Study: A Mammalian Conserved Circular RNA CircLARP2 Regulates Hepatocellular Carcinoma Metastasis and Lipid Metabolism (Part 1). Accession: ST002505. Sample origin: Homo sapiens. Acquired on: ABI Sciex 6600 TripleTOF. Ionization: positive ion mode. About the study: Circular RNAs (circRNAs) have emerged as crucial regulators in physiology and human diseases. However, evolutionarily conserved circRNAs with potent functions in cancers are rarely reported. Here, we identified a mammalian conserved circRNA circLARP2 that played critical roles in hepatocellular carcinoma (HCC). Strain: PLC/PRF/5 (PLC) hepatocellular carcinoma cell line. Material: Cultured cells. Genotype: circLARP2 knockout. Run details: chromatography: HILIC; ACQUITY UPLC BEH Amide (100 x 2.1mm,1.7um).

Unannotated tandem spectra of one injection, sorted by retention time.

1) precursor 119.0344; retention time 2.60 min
strong (>30%): 43.019 60.047 65.019 65.039

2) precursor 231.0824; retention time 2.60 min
strong (>30%): 107.063 120.046 142.086 149.064 171.050

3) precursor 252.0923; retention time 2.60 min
strong (>30%): 101.060 159.094 165.051 174.121 207.091 237.072
medium (5-30%): 132.067 136.063 191.058

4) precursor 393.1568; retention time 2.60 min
strong (>30%): 59.060
weak (<5%): 45.036 335.288 393.159

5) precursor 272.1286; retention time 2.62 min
strong (>30%): 93.069 123.053 140.083 165.069 230.141
medium (5-30%): 57.065 81.067 91.051 105.005 117.067

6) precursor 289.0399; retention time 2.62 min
strong (>30%): 60.045 87.975 186.130 218.140

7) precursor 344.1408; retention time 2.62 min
strong (>30%): 85.025 207.093 225.129 237.057 252.093 266.164
medium (5-30%): 207.107 241.234 252.163 301.083

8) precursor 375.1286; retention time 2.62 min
strong (>30%): 40.961 243.079 285.113 357.115
medium (5-30%): 73.028 97.026 375.131

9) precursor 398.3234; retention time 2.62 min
strong (>30%): 60.081 85.022 181.071 182.027 198.051 239.078 313.092 398.319
medium (5-30%): 59.057 81.068

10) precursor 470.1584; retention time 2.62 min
strong (>30%): 136.061
weak (<5%): 133.084 453.172 453.331

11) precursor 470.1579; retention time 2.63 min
strong (>30%): 136.061
medium (5-30%): 426.371
weak (<5%): 297.199 397.089 435.331 453.328

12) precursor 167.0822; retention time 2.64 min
strong (>30%): 67.049 67.057 77.038 79.055 80.054 81.038 94.059 122.058 150.050

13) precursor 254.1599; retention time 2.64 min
strong (>30%): 57.030 70.059 88.068 100.048 106.089 114.067 118.088 167.052 239.056 254.159

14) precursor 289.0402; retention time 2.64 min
strong (>30%): 87.973 186.131
medium (5-30%): 154.041

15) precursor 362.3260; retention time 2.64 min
strong (>30%): 132.104 362.325
medium (5-30%): 70.062 114.087 194.129 256.256 274.269

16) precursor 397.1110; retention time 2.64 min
strong (>30%): 59.057 109.102 154.118 171.141 219.179 265.060 279.101 307.064 379.348 397.117

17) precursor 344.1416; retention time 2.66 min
strong (>30%): 252.095
medium (5-30%): 85.026 135.082 159.094 207.089 223.108 237.072 251.081 252.144 266.178

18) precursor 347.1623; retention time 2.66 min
strong (>30%): 86.006 119.086 137.094 212.097 212.105 244.149
medium (5-30%): 93.067 97.009 109.101 151.061

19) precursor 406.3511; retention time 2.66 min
strong (>30%): 406.352
medium (5-30%): 238.153

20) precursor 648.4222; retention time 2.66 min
strong (>30%): 184.074
weak (<5%): 589.292 602.346

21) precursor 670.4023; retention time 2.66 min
strong (>30%): 611.322 611.350 670.405
medium (5-30%): 86.097 487.329 487.363 611.375 648.402

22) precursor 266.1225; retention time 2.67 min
strong (>30%): 58.063 86.059 87.029 104.071 136.062 170.084 230.124

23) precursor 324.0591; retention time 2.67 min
strong (>30%): 46.065 59.045 121.098 221.164 264.148 264.169

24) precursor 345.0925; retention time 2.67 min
strong (>30%): 252.080 252.095 253.087 253.100 267.162
medium (5-30%): 208.095 237.070 238.090 240.139 253.076

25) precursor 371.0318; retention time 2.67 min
strong (>30%): 136.059 268.268
medium (5-30%): 73.046 101.057 111.047 129.046 266.990

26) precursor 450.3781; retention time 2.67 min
strong (>30%): 450.373
medium (5-30%): 400.335

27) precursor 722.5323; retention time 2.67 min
strong (>30%): 184.076 697.533 722.541

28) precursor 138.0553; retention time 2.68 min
strong (>30%): 121.044

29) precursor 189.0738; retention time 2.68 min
strong (>30%): 66.031 66.038 107.063
medium (5-30%): 42.032 73.083 117.060

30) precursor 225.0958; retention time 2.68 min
strong (>30%): 85.095 114.069 207.038
